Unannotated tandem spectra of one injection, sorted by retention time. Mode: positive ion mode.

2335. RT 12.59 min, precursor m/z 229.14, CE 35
210.77	100
211.85	6
192.88	2

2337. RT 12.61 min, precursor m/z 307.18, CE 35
306.95	100

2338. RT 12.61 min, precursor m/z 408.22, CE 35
228.72	100
390.32	38
210.82	5
407.86	5
389.19	3
245.86	1

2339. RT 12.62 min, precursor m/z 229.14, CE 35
210.75	100
192.79	5
211.77	4

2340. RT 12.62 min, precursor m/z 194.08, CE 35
193.75	100
191.93	1

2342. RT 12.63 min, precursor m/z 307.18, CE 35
306.88	100

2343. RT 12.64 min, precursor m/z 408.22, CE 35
228.72	100
390.42	34
389.61	7
210.87	5

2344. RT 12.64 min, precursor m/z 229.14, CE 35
210.73	100
192.81	5
211.78	2

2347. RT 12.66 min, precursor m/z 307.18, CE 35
306.87	100

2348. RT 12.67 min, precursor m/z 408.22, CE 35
228.72	100
390.40	37
389.66	7
210.84	5
407.83	4

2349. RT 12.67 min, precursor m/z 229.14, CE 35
210.79	100
192.79	5

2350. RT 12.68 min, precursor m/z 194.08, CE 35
193.74	100

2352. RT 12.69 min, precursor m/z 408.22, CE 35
228.71	100
390.36	36
389.54	5
210.86	4
388.67	1

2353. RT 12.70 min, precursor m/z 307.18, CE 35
306.86	100

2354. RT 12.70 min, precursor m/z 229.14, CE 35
210.75	100
211.84	3

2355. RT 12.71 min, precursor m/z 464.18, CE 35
294.80	100
152.68	86
284.24	33
446.08	24
294.18	12
313.99	9
258.57	8
463.82	4
444.92	4
283.05	2
312.95	2
311.87	1
427.92	1
170.74	1
240.76	1

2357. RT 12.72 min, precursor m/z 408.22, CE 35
228.69	100
390.49	33
389.75	12
407.84	6
210.79	6
245.81	1

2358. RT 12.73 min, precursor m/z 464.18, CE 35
294.61	100
152.68	76
446.03	22
284.41	21
314.12	9
283.72	7
258.56	7
463.83	3
444.87	3
312.14	2
282.59	1
240.66	1
313.02	1

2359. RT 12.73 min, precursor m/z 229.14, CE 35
210.73	100
211.77	2
192.80	2

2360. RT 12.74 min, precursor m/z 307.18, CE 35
306.93	100

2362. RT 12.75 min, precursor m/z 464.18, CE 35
294.62	100
152.70	75
284.34	26
446.08	17
313.68	5
258.82	4
445.32	4
314.33	4
283.50	4
463.87	2
240.60	2
258.21	2
312.81	1
311.87	1
282.50	1

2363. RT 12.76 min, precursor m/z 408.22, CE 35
228.72	100
390.46	35
407.87	13
389.78	6
210.71	5
371.91	1
389.15	1

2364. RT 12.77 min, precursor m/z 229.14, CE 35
210.72	100
211.83	5

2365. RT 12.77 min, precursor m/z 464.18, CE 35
295.67	100
152.69	79
294.67	78
153.66	51
447.13	40
285.41	37
284.23	23
315.27	10
314.10	9
446.17	9
259.64	7
258.61	6
464.31	3
313.06	3
429.05	2
257.92	2
282.76	2
241.69	1
240.46	1
444.97	1

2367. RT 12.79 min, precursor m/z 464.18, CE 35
294.63	100
152.73	78
284.36	27
446.00	21
314.12	7
258.69	6
283.52	5
445.29	4
313.27	2
463.78	2
240.54	2
444.35	2
257.95	1
312.46	1

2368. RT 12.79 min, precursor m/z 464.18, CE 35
295.63	100
152.65	76
294.63	70
153.68	50
447.02	43
285.38	30
284.32	19
314.58	10
446.02	9
315.44	8
258.56	4
259.71	4
313.43	2
283.00	2
283.68	2
312.49	2
444.86	1
240.48	1
428.71	1
464.24	1

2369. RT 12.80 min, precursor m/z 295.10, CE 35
294.74	100
258.51	37
240.49	10
276.61	7
114.67	6
162.63	5
239.57	4
144.74	2
126.69	2
96.60	1
222.61	1

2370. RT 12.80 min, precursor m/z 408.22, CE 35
228.70	100
390.63	30
389.89	21
210.75	5
371.90	3
231.70	3
389.16	2
230.79	2
344.72	1
245.86	1
372.66	1
362.65	1
353.94	1

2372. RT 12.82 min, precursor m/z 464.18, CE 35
294.66	100
152.72	76
284.34	27
446.14	18
258.76	5
314.29	4
313.65	4
445.27	4
283.58	4
312.84	2
282.87	2
240.52	2
258.14	1
444.47	1

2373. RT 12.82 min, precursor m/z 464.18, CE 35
295.64	100
294.70	87
152.71	84
153.68	62
447.05	47
285.17	39
284.11	24
314.27	10
315.23	8
446.02	7
258.63	5
259.55	5
367.78	3
313.01	3
311.83	2
241.25	2
444.12	2
429.07	1
282.89	1
444.91	1
302.43	1

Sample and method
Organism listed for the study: Solanum lycopersicum
Instrument: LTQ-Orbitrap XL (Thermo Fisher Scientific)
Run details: ecotype: Micro-Tom; organism: Solanum lycopersicum; tissue: fruit; dev stage: stage 1 fruit; cultivar: Micro-Tom
Dataset: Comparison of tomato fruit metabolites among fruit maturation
